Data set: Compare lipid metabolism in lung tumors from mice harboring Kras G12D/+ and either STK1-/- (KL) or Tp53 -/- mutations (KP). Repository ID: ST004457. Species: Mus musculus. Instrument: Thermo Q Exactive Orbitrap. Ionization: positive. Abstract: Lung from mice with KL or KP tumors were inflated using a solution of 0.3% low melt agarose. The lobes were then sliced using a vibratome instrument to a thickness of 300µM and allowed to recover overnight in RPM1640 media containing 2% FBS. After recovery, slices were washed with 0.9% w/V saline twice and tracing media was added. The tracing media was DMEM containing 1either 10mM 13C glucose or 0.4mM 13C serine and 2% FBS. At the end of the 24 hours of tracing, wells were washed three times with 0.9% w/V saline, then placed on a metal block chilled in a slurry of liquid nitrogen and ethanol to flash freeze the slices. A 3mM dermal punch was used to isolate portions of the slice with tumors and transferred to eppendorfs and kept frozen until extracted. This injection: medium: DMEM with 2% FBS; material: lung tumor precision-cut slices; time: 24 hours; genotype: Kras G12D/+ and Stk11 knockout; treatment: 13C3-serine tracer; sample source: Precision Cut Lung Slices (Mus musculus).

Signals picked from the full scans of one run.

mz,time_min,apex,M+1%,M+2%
850.630,12.87,1.4e6,-,-
791.658,12.87,1.3e6,64,-
846.600,12.87,8.1e5,-,-
766.610,12.88,7.4e6,43,19
1557.231,12.88,4.7e6,92,-
1607.244,12.88,3.1e6,97,71
1649.294,12.88,2.3e6,104,67
1590.238,12.88,1.5e6,60,-
1585.193,12.88,1.5e6,91,-
1111.790,12.88,8.4e5,90,-
819.568,12.88,7.8e5,-,-
823.011,12.88,7.2e5,-,-
1545.230,12.89,2.1e6,141,-
709.559,12.89,2.0e6,-,-
1596.312,12.89,1.2e6,-,-
614.514,12.89,1.2e6,-,-
818.566,12.89,9.1e5,-,-
758.605,12.89,9.0e5,65,-
1356.910,12.90,1.3e6,-,-
1529.236,12.90,1.2e6,90,-
592.566,12.90,1.1e6,-,-
1532.254,12.90,9.8e5,-,-
1138.810,12.90,7.0e5,-,-
946.718,12.91,5.4e6,64,28
1572.248,12.91,9.6e5,-,-
856.774,12.91,8.1e5,-,-
667.529,12.91,7.3e5,-,-
849.623,12.92,1.2e6,-,-
835.656,12.92,3.6e6,-,-
587.533,12.92,2.0e6,-,-
1357.914,12.92,1.1e6,-,-
928.707,12.92,7.5e5,-,-
939.667,12.92,7.2e5,-,-
569.569,12.93,7.9e6,-,-
767.577,12.93,2.3e6,-,-
1136.802,12.93,1.7e6,-,-
1155.971,12.93,1.6e6,-,-
605.454,12.93,1.1e6,-,-
525.488,12.94,1.0e6,-,-
1339.882,12.95,6.5e6,75,36
820.584,12.95,1.7e6,68,-
630.618,12.95,1.3e6,-,-
938.663,12.95,9.9e5,-,-
774.637,12.95,9.0e5,62,-
870.621,12.95,8.8e5,-,-
995.720,12.95,8.0e5,-,-
863.825,12.95,7.8e5,-,-
757.707,12.96,7.2e6,64,18
950.816,12.96,6.9e6,65,29
882.754,12.96,6.3e6,-,-
862.631,12.96,4.7e6,67,-
954.723,12.96,2.2e6,58,31
1137.806,12.96,1.5e6,-,-
507.476,12.96,1.0e6,-,-
622.540,12.96,8.9e5,-,-
826.727,12.96,8.7e5,-,-
1156.975,12.96,7.5e5,-,-
618.582,12.97,3.9e6,49,-
828.691,12.97,3.3e6,50,20
760.621,12.97,2.5e6,66,-
679.469,12.97,1.5e6,-,-
791.578,12.97,8.4e5,-,-
885.772,12.97,7.7e5,-,-
531.462,12.97,7.3e5,-,-
600.571,12.98,3.5e6,45,-
852.712,12.98,2.8e6,-,-
581.493,12.98,1.4e6,-,-
757.555,12.98,1.1e6,-,-
827.635,12.98,9.2e5,-,-
538.519,12.98,9.0e5,-,-
859.757,12.98,8.8e5,-,-
577.519,12.98,8.3e5,-,-
780.553,12.98,7.8e5,-,-
883.757,12.99,4.2e6,-,-
799.640,12.99,2.9e6,-,-
590.514,12.99,1.7e6,43,-
573.487,12.99,2.7e6,45,-
790.575,12.99,1.6e6,-,-
770.558,12.99,1.6e6,-,-
983.874,12.99,1.1e6,-,-
994.716,12.99,1.1e6,-,-
754.536,12.99,9.2e5,-,-
680.474,12.99,8.2e5,-,-
811.606,13.00,5.5e6,-,-
851.709,13.00,4.1e6,-,-
773.588,13.00,3.8e6,40,-
914.663,13.00,3.2e6,-,-
621.485,13.00,2.7e6,45,-
813.620,13.00,2.0e6,-,-
718.597,13.00,1.8e6,48,-
742.573,13.00,1.4e6,-,-
704.522,13.00,1.4e6,-,-
826.632,13.00,1.3e6,-,-
930.850,13.00,1.2e6,-,-
913.804,13.00,1.0e6,-,-
932.861,13.00,9.4e5,-,-
690.543,13.00,8.0e5,-,-
731.541,13.00,7.2e5,-,-
798.637,13.01,6.4e6,-,-
1020.801,13.01,5.6e6,-,-
